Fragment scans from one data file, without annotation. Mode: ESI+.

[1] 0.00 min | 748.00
244.080 (0.06)
488.128 (0.28)
619.115 (0.18)
730.187 (1.00)

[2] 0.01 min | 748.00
244.077 (0.06)
488.124 (0.28)
619.112 (0.18)
730.180 (1.00)

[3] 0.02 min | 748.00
244.079 (0.06)
488.127 (0.27)
619.115 (0.18)
730.185 (1.00)

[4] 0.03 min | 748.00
244.081 (0.06)
488.131 (0.27)
619.118 (0.18)
730.184 (1.00)

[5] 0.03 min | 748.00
244.077 (0.06)
488.129 (0.27)
619.117 (0.18)
730.183 (1.00)

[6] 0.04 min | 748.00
244.078 (0.06)
488.131 (0.26)
619.116 (0.17)
730.192 (1.00)

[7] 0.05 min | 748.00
244.077 (0.06)
488.126 (0.26)
619.114 (0.17)
730.190 (1.00)

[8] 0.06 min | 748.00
244.077 (0.06)
488.126 (0.25)
619.112 (0.17)
730.194 (1.00)

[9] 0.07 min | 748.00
244.075 (0.06)
488.125 (0.25)
619.111 (0.17)
730.194 (1.00)

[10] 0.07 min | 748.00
244.074 (0.06)
488.125 (0.25)
619.111 (0.17)
730.195 (1.00)

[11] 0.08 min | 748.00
244.075 (0.06)
488.128 (0.25)
619.114 (0.17)
730.205 (1.00)

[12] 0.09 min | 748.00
244.073 (0.06)
488.128 (0.25)
619.113 (0.17)
730.203 (1.00)

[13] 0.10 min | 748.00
244.074 (0.06)
488.129 (0.25)
619.114 (0.17)
730.204 (1.00)

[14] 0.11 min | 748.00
244.074 (0.06)
488.128 (0.25)
619.112 (0.17)
730.198 (1.00)

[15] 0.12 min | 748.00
244.073 (0.06)
488.128 (0.25)
619.113 (0.17)
730.198 (1.00)

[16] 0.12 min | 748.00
244.073 (0.06)
488.128 (0.26)
619.113 (0.17)
730.193 (1.00)

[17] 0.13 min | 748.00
244.074 (0.06)
488.128 (0.26)
619.112 (0.17)
730.194 (1.00)

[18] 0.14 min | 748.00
244.073 (0.06)
488.128 (0.26)
619.114 (0.18)
730.193 (1.00)
731.069 (0.03)

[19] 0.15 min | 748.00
244.073 (0.06)
488.130 (0.27)
619.116 (0.18)
730.192 (1.00)
731.071 (0.03)

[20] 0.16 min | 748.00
244.073 (0.06)
488.130 (0.27)
619.117 (0.18)
730.194 (1.00)
731.071 (0.03)

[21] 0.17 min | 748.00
244.073 (0.06)
488.130 (0.27)
619.116 (0.18)
730.195 (1.00)
731.070 (0.03)

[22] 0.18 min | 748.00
244.074 (0.06)
488.130 (0.26)
619.116 (0.18)
730.196 (1.00)
731.071 (0.03)

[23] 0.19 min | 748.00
244.073 (0.06)
488.130 (0.26)
619.115 (0.18)
730.194 (1.00)
731.070 (0.03)

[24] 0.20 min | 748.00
244.074 (0.06)
488.130 (0.27)
619.115 (0.18)
730.194 (1.00)
731.069 (0.03)

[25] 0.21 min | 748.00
244.074 (0.06)
488.131 (0.26)
619.115 (0.18)
730.195 (1.00)
731.069 (0.03)

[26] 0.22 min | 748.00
244.074 (0.06)
488.128 (0.27)
619.113 (0.18)
730.190 (1.00)
731.068 (0.03)

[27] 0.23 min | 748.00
244.074 (0.06)
488.127 (0.27)
619.113 (0.18)
730.189 (1.00)
731.068 (0.03)

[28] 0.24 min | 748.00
244.074 (0.06)
488.129 (0.27)
619.115 (0.18)
730.189 (1.00)
731.068 (0.03)

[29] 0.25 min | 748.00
244.075 (0.06)
488.132 (0.27)
619.115 (0.18)
730.190 (1.00)
731.064 (0.03)

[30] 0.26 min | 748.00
244.075 (0.06)
488.132 (0.27)
619.115 (0.18)
730.190 (1.00)
731.064 (0.03)

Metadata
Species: Xenorhabdus nematophila
Instrument: LTQ Velos
Method: LTQ Velos LC-MS/MS
Study: desferrioxamine Xenorhabdus
Repository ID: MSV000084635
